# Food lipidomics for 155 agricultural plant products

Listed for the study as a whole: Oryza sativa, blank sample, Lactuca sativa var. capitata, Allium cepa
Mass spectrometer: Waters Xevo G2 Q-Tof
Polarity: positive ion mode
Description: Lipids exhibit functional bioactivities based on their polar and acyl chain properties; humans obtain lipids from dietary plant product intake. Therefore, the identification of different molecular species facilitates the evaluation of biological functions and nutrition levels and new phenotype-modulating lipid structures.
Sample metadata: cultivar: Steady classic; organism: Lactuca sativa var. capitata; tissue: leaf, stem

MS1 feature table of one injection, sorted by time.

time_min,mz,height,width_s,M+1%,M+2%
5.03,810.6001,1.2e3,10,-,-
5.03,852.6475,8.4e2,5,-,-
5.03,171.1502,4.5e2,8,-,-
5.03,843.5930,3.2e2,14,-,-
5.03,713.5087,3.1e2,26,-,-
5.06,714.5006,1.1e3,34,-,-
5.06,632.4745,8.3e2,7,-,-
5.06,688.4867,5.4e2,17,-,-
5.09,599.4451,7.8e2,7,-,-
5.09,573.4974,3.0e2,13,-,-
5.12,907.5397,1.6e3,9,-,-
5.12,391.2834,1.4e3,7,-,-
5.12,801.6750,7.6e2,9,-,-
5.12,170.1313,7.1e2,16,-,-
5.12,149.0241,5.4e2,28,-,-
5.14,889.5863,5.8e2,14,-,-
5.18,865.5296,6.6e2,12,-,-
5.18,954.6122,3.6e2,10,-,-
5.23,895.6851,1.6e3,8,-,-
5.23,895.8860,1.5e3,8,-,-
5.23,895.2886,7.3e2,11,-,-
5.23,897.2902,6.1e2,6,-,-
5.24,1464.9778,6.3e2,10,-,-
5.26,895.2158,7.3e2,6,-,-
5.28,799.6040,1.2e3,5,-,-
5.28,1000.7270,3.2e2,8,-,-
5.31,460.3704,7.8e2,19,-,-
5.31,575.5054,4.5e2,9,-,-
5.31,573.4834,3.5e2,14,-,-
5.33,1019.7767,1.2e3,17,-,-
5.33,815.6191,1.1e3,7,-,-
5.33,624.5601,8.4e2,9,-,-
5.33,931.6035,7.9e2,10,-,-
5.33,915.5240,7.4e2,10,54,-
5.33,799.6406,3.6e2,16,-,-
5.36,756.5485,1.4e3,6,-,-
5.36,149.0231,7.1e2,38,-,-
5.36,170.1288,6.6e2,21,-,-
5.36,845.6138,6.5e2,8,-,-
5.36,431.3779,3.9e2,8,-,-
5.38,748.6084,7.7e2,11,-,-
5.38,188.9541,7.4e2,13,-,-
5.38,653.5811,3.7e2,6,-,-
5.38,579.5357,3.1e2,10,-,-
5.41,391.2807,1.5e3,14,27,-
5.41,696.6562,1.4e3,8,-,-
5.41,188.9592,8.9e2,31,-,-
5.41,660.5877,5.9e2,5,-,-
5.44,664.6136,1.5e3,10,-,-
5.44,597.4688,1.2e3,14,-,-
5.44,191.1049,9.5e2,8,-,-
5.44,785.6083,9.1e2,15,-,-
5.44,488.4752,7.3e2,11,-,-
5.44,976.7316,7.2e2,8,-,-
5.44,611.4745,5.5e2,11,-,-
5.47,826.6724,1.0e3,12,-,-
5.47,555.4430,7.5e2,14,-,-
5.47,768.6305,6.8e2,18,-,-
5.47,951.5595,4.9e2,15,-,-
5.47,1068.7757,3.3e2,11,-,-
5.50,783.5742,1.4e3,23,-,-
5.50,867.5458,1.3e3,8,-,-
5.50,816.6422,1.3e3,11,-,-
5.50,1003.7513,9.5e2,7,-,-
5.50,1532.1414,5.0e2,13,-,-
5.50,790.6351,4.3e2,11,-,-
5.50,778.5256,3.7e2,30,-,-
5.50,792.5657,3.4e2,20,-,-
5.52,640.5770,1.2e3,13,-,-
5.52,803.6482,1.1e3,8,-,-
5.52,427.3814,3.1e2,11,-,-
5.55,341.3066,9.4e2,6,-,-
5.55,937.5358,8.5e2,7,-,-
5.55,713.5051,3.1e2,10,-,-
5.58,550.4143,1.4e3,6,-,-
5.58,1024.7617,9.3e2,7,-,-
5.58,689.4904,4.8e2,17,-,-
5.58,391.2982,3.8e2,8,-,-
5.60,786.5942,1.3e3,8,-,-
5.60,844.5955,1.2e3,8,-,-
5.60,599.5079,4.7e2,15,-,-
5.60,666.5981,4.4e2,8,-,-
5.62,844.6086,1.1e3,13,-,-
5.62,666.6453,8.5e2,5,-,-
5.62,1020.7479,3.7e2,11,-,-
5.62,695.4561,3.3e2,13,-,-
5.63,563.5067,1.3e3,7,-,-
5.63,1574.1571,1.1e3,6,-,-
5.63,712.4948,1.0e3,18,42,-
5.63,785.5663,7.3e2,21,-,-
5.63,780.5196,4.0e2,9,-,-
5.63,697.4756,3.7e2,29,-,-
5.65,859.6409,9.3e2,7,-,-
5.65,992.6026,7.1e2,12,-,-
5.65,688.4977,6.6e2,16,-,-
5.65,993.6303,6.6e2,20,-,-
5.65,992.6493,6.5e2,12,-,-
5.65,1192.8560,4.2e2,13,-,-
5.68,397.3900,1.1e3,10,-,-
5.68,1002.7855,1.0e3,9,-,-
